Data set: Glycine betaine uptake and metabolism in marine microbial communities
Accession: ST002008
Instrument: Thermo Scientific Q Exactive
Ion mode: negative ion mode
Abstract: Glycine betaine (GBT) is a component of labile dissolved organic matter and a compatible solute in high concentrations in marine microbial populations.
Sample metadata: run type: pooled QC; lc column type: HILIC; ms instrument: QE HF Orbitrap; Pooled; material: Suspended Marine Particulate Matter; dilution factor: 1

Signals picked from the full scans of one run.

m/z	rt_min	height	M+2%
141.001	10.00	8.6e4	-
148.961	10.02	1.2e5	-
100.003	10.02	1.1e5	-
71.013	10.04	8.6e5	-
61.027	10.04	3.2e5	-
60.957	10.04	2.5e5	-
76.990	10.04	1.4e5	-
125.899	10.05	1.7e5	-
98.966	10.07	5.2e5	-
138.019	10.07	2.0e5	-
96.976	10.08	1.2e5	-
166.053	10.10	5.9e5	-
61.003	10.10	4.7e5	-
61.036	10.10	3.0e5	-
87.019	10.10	1.9e5	-
246.930	10.11	1.6e5	-
122.966	10.11	1.3e5	-
173.081	10.13	4.1e5	-
222.915	10.13	1.4e5	-
129.091	10.14	1.8e5	-
182.031	10.16	1.4e5	-
284.268	10.16	8.6e4	-
227.927	10.17	2.1e5	-
61.010	10.17	1.5e5	-
131.035	10.22	9.3e5	-
120.056	10.22	7.4e5	-
118.040	10.22	7.3e5	-
105.045	10.22	7.0e5	-
157.051	10.22	6.8e5	-
130.040	10.22	6.7e5	-
148.051	10.22	6.7e5	-
134.035	10.22	5.9e5	-
93.033	10.22	5.4e5	-
159.067	10.22	5.2e5	-
90.008	10.22	3.4e5	-
190.073	10.22	2.9e5	-
95.024	10.22	2.9e5	-
92.049	10.22	1.5e5	-
100.003	10.22	1.0e5	-
293.176	10.23	1.3e5	-
136.051	10.25	5.0e5	-
100.039	10.25	1.3e5	-
61.006	10.26	2.1e5	-
60.973	10.26	1.4e5	-
128.009	10.26	9.5e4	-
60.870	10.28	8.0e5	-
88.003	10.28	1.9e5	-
80.916	10.32	6.2e5	-
61.017	10.32	4.9e5	-
348.869	10.32	4.6e5	-
78.918	10.32	3.6e5	-
249.970	10.32	3.1e5	-
96.959	10.32	2.5e5	-
102.055	10.32	1.0e5	-
164.034	10.32	9.9e4	-
148.051	10.34	9.6e5	-
120.056	10.34	9.4e5	-
82.040	10.34	9.2e5	-
157.051	10.34	9.0e5	-
134.035	10.34	9.0e5	-
68.013	10.34	8.6e5	-
130.040	10.34	8.3e5	-
171.067	10.34	8.0e5	-
105.045	10.34	7.8e5	-
122.035	10.34	7.7e5	-
82.029	10.34	7.6e5	-
175.062	10.34	6.9e5	-
186.078	10.34	6.6e5	-
133.051	10.34	6.1e5	-
159.067	10.34	6.1e5	-
118.040	10.34	6.0e5	-
123.055	10.34	5.8e5	-
189.077	10.34	5.6e5	-
124.050	10.34	5.4e5	-
150.066	10.34	5.2e5	-
138.066	10.34	5.0e5	-
147.067	10.34	4.8e5	-
198.078	10.34	4.8e5	-
111.055	10.34	4.6e5	-
149.046	10.34	4.5e5	-
110.035	10.34	4.5e5	-
177.077	10.34	4.3e5	-
86.023	10.34	4.2e5	-
121.040	10.34	3.8e5	-
99.019	10.34	3.4e5	-
162.066	10.34	3.1e5	-
187.061	10.34	3.0e5	-
114.018	10.34	3.0e5	-
117.018	10.34	2.1e5	-
146.035	10.34	2.1e5	-
201.077	10.34	1.9e5	-
137.035	10.34	1.8e5	-
94.029	10.34	1.7e5	-
213.073	10.34	1.7e5	-
85.028	10.34	1.5e5	-
203.093	10.34	1.4e5	-
114.935	10.35	2.7e5	-
79.956	10.35	2.2e5	-
80.010	10.37	1.2e5	-
126.002	10.40	3.3e5	-
60.974	10.40	1.3e5	-
348.870	10.41	1.3e5	-
128.034	10.41	1.2e5	-
195.050	10.43	1.1e5	-
60.869	10.44	7.2e5	-
125.010	10.44	1.9e5	-
560.876	10.44	1.4e5	-
101.023	10.46	1.2e5	-
217.048	10.49	1.3e5	-
101.034	10.49	7.8e4	-
61.001	10.51	9.3e5	-
74.023	10.51	2.9e5	-
275.075	10.51	1.3e5	-
125.899	10.52	1.0e5	-
174.076	10.55	3.5e5	-
135.944	10.57	1.5e5	-
116.933	10.57	1.5e5	-
293.176	10.57	1.1e5	-
121.051	10.58	6.0e5	-
175.061	10.58	4.2e5	-
177.077	10.58	3.1e5	-
172.062	10.58	2.9e5	-
146.071	10.58	1.9e5	-
210.078	10.58	1.6e5	-
145.051	10.60	8.1e5	-
131.035	10.60	7.1e5	-
120.056	10.60	5.8e5	-
171.067	10.60	5.4e5	-
130.040	10.60	5.2e5	-
118.040	10.60	4.5e5	-
159.067	10.60	4.5e5	-
133.051	10.60	4.4e5	-
105.045	10.60	4.2e5	-
134.035	10.60	4.1e5	-
75.993	10.60	1.4e5	-
96.055	10.60	1.3e5	-
246.930	10.60	1.0e5	-
148.051	10.61	4.8e5	-
90.008	10.61	2.9e5	-
162.066	10.61	2.5e5	-
128.034	10.61	1.5e5	-
97.039	10.61	1.4e5	-
137.035	10.61	1.3e5	-
118.050	10.63	1.1e5	-
61.017	10.64	5.6e5	-
60.957	10.64	2.4e5	-
190.073	10.64	1.7e5	-
165.040	10.66	1.7e5	-
60.870	10.67	8.3e5	-
135.029	10.67	1.7e5	-
194.905	10.70	6.1e5	-
96.984	10.70	1.6e5	-
210.931	10.70	1.5e5	-
78.918	10.70	1.2e5	-
173.957	10.72	6.3e5	-
96.976	10.72	5.1e5	-
208.934	10.72	3.3e5	-
310.902	10.72	2.9e5	-
345.130	10.72	2.9e5	-
100.003	10.72	1.3e5	-
145.051	10.73	8.8e5	-
91.029	10.73	7.9e5	-
92.024	10.73	5.8e5	-
163.062	10.73	5.6e5	-
148.051	10.73	4.6e5	-
82.029	10.73	3.9e5	-
156.943	10.73	2.8e5	-
237.124	10.73	2.2e5	-
194.939	10.73	2.0e5	-
292.892	10.73	1.9e5	-
95.979	10.75	7.9e5	-
65.013	10.75	7.1e5	-
82.040	10.75	6.5e5	-
232.924	10.75	6.5e5	-
68.013	10.75	5.8e5	-
157.051	10.75	5.0e5	-
150.066	10.75	4.2e5	-
122.035	10.75	4.1e5	-
133.051	10.75	4.0e5	-
66.008	10.75	3.9e5	-
162.066	10.75	3.2e5	-
110.035	10.75	3.2e5	-
155.946	10.75	3.1e5	-
198.078	10.75	2.8e5	-
138.066	10.75	2.6e5	-
107.024	10.75	2.4e5	-
108.019	10.75	2.4e5	-
172.062	10.75	1.5e5	-
177.077	10.75	1.3e5	-
137.035	10.75	1.3e5	-
77.968	10.75	1.2e5	-
116.024	10.75	1.1e5	-
61.027	10.76	3.4e5	-
164.034	10.76	1.8e5	-
147.029	10.76	1.5e5	-
235.953	10.76	1.3e5	-
116.927	10.78	7.2e5	-
174.954	10.78	4.1e5	-
215.074	10.78	1.9e5	-
71.013	10.78	1.5e5	-
